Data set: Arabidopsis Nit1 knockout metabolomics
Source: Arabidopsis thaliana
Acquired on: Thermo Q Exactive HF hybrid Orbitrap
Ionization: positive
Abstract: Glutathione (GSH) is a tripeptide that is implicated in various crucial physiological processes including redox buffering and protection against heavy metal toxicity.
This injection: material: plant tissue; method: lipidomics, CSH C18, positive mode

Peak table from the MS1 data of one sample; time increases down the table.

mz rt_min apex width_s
887.5678 5.75 9.9e5 4
767.6314 5.75 1.8e6 4
828.6564 5.75 1.8e6 7
547.3460 5.75 9.8e5 3
811.6731 5.75 8.7e5 4
788.5183 5.75 8.2e5 6
796.5844 5.75 5.3e5 4
186.1352 5.75 5.1e5 3
901.5490 5.75 5.0e5 4
214.1017 5.76 1.2e6 15
156.1133 5.76 9.6e5 35
187.0618 5.77 1.0e6 35
758.5698 5.77 7.9e5 3
515.4134 5.77 1.2e6 5
508.5823 5.78 1.6e6 4
791.5660 5.78 1.3e6 3
760.5857 5.78 9.8e5 3
919.5580 5.78 7.0e5 3
768.5433 5.78 6.9e5 5
532.4402 5.79 4.4e6 5
540.5356 5.79 2.3e6 4
770.5707 5.79 2.3e6 3
800.6169 5.79 2.0e6 3
624.6408 5.79 1.3e6 3
834.5998 5.79 8.6e5 3
988.6936 5.79 7.2e5 3
638.6565 5.79 5.0e5 3
838.6330 5.79 4.9e5 3
993.6498 5.80 2.4e6 3
562.5179 5.80 5.9e5 3
842.5917 5.80 2.6e6 6
850.6391 5.80 1.6e6 7
366.2643 5.80 1.4e6 26
868.6073 5.80 1.0e6 3
452.3631 5.81 6.1e5 4
551.4256 5.81 6.0e5 5
279.1527 5.81 5.8e5 9
451.3577 5.82 1.2e6 4
503.4102 5.82 1.1e6 3
163.1330 5.84 1.7e6 36
478.3899 5.84 7.8e5 14
864.5736 5.84 6.9e5 5
749.6244 5.85 4.5e6 3
591.4990 5.85 3.4e6 3
789.6165 5.85 3.1e6 3
629.4550 5.85 1.7e6 3
573.4885 5.85 1.5e6 3
335.2583 5.85 1.0e6 3
313.2740 5.85 1.0e6 3
258.0979 5.85 7.1e5 34
152.1285 5.85 6.7e5 3
209.0810 5.85 6.4e5 7
766.6517 5.85 5.1e5 3
659.5382 5.85 4.9e5 6
129.1024 5.85 4.9e5 34
191.0705 5.85 4.8e5 4
671.4396 5.85 4.8e5 3
812.6923 5.85 4.7e5 3
655.4710 5.85 4.7e5 3
214.1017 5.86 1.5e6 9
617.5150 5.86 6.9e5 3
662.5734 5.86 6.1e5 3
599.5044 5.86 4.9e5 3
473.3995 5.87 1.3e6 5
1171.0288 5.88 7.6e5 2
1165.0083 5.88 7.4e5 2
748.5938 5.88 6.0e5 3
753.5486 5.88 5.9e5 5
722.5311 5.88 4.7e5 4
534.5251 5.88 4.7e6 4
707.4923 5.88 3.0e6 5
778.5906 5.88 2.8e6 5
736.5437 5.88 1.4e6 5
731.4929 5.88 6.5e5 3
170.1171 5.88 6.2e5 5
214.0742 5.88 5.7e5 14
165.8605 5.89 1.3e6 4
165.8650 5.89 8.6e5 5
166.1113 5.89 5.9e5 4
233.1124 5.89 5.4e5 7
574.5176 5.90 3.6e6 5
607.3908 5.90 6.2e5 3
710.5197 5.90 1.2e6 5
701.4108 5.90 5.7e5 4
406.7941 5.92 7.7e5 5
887.5680 5.92 1.9e6 3
800.6172 5.92 1.3e6 4
800.6566 5.92 8.8e5 3
856.6072 5.92 8.3e5 4
848.5056 5.92 6.7e5 4
520.4367 5.92 5.2e5 3
805.6115 5.92 4.7e5 2
503.4101 5.93 1.0e6 3
782.5745 5.93 9.7e5 5
191.0704 5.93 6.4e5 2
611.5562 5.93 5.7e5 4
612.5591 5.93 4.6e5 3
141.0006 5.94 4.3e6 119
214.1057 5.94 6.6e5 6
313.2740 5.95 4.5e6 4
339.2898 5.95 4.1e6 3
577.5196 5.95 3.5e6 3
595.5303 5.95 1.4e6 3
802.6418 5.95 1.2e6 3
795.5394 5.95 1.1e6 5
629.5665 5.95 5.7e5 5
664.6037 5.95 4.6e5 4
770.5708 5.96 2.2e6 4
909.5384 5.98 9.6e5 4
865.5274 5.98 9.2e5 4
596.5285 5.99 8.6e5 5
892.5310 5.99 5.5e5 4
762.6018 6.00 2.5e6 3
891.5275 6.00 6.0e5 4
660.5577 6.01 6.8e5 3
766.6533 6.01 6.4e5 3
475.4306 6.01 6.0e5 3
452.4833 6.01 4.8e5 3
579.5349 6.01 4.8e5 3
551.5527 6.01 4.6e5 4
151.0755 6.01 4.6e5 4
341.3056 6.02 5.6e5 3
813.6968 6.02 5.1e5 3
1022.6021 6.02 5.0e5 3
768.5782 6.03 2.8e6 3
413.2668 6.03 9.8e5 6
925.5372 6.03 7.9e5 4
301.1413 6.03 3.8e6 7
324.2173 6.03 1.7e6 15
188.0550 6.04 5.8e5 32
214.0803 6.05 1.5e6 34
279.1528 6.05 5.3e5 4
903.5643 6.06 2.8e6 4
782.6459 6.06 2.1e6 4
428.3891 6.06 1.4e6 4
812.5781 6.06 7.4e5 4
242.1209 6.06 6.7e5 43
765.6178 6.06 5.6e5 6
654.6042 6.07 3.4e6 3
810.5993 6.07 3.0e6 3
767.6341 6.07 2.5e6 3
236.1679 6.07 1.9e6 15
596.5099 6.07 1.3e6 3
908.2390 6.07 8.0e5 3
811.6712 6.07 8.0e5 3
197.1507 6.07 7.6e5 3
812.6937 6.07 6.9e5 7
191.0705 6.07 5.5e5 6
197.1566 6.07 5.0e5 3
209.0811 6.08 5.9e5 5
969.6499 6.08 1.0e6 4
478.3898 6.08 8.8e5 6
131.1625 6.09 1.6e6 9
852.6489 6.10 8.8e5 3
187.0577 6.10 6.3e5 16
800.6251 6.10 3.6e6 4
814.6335 6.10 1.5e6 4
366.2643 6.10 1.5e6 13
341.3055 6.10 5.5e5 3
302.1445 6.10 4.6e5 3
907.5347 6.12 3.4e6 3
551.5519 6.12 7.1e5 3
891.5282 6.13 7.5e5 3
856.6069 6.13 6.3e5 2
221.3844 6.13 4.6e5 3
281.1653 6.14 7.5e5 35
536.5772 6.14 7.9e5 3
750.6669 6.15 4.6e5 3
1072.3085 6.16 8.1e5 3
894.6267 6.17 2.0e6 5
899.5535 6.17 5.3e5 5
861.7951 6.17 4.8e5 4
895.6501 6.18 1.0e6 3
224.1324 6.18 6.5e5 6
834.5313 6.18 6.1e5 4
223.6322 6.20 4.1e6 6
980.6478 6.20 3.7e6 6
223.3888 6.20 3.5e6 6
223.6392 6.20 2.6e6 6
720.5540 6.20 2.4e6 6
994.6650 6.20 2.1e6 5
1008.6804 6.20 9.1e5 5
223.1303 6.20 5.1e5 4
748.6606 6.22 3.2e6 5
684.2037 6.22 2.2e6 3
838.6582 6.22 1.2e6 3
568.4280 6.22 7.0e5 4
751.5514 6.22 6.6e5 4
908.2381 6.22 5.1e5 8
214.0998 6.24 9.2e5 7
915.5253 6.25 3.4e6 5
746.5707 6.25 1.2e6 4
870.6220 6.25 1.0e6 5
552.4329 6.25 8.7e5 6
896.6738 6.25 6.1e5 4
690.5084 6.25 5.7e5 23
339.3052 6.25 4.6e5 7
681.6255 6.26 2.8e6 6
939.5491 6.26 1.4e6 4
159.0112 6.26 7.6e5 45
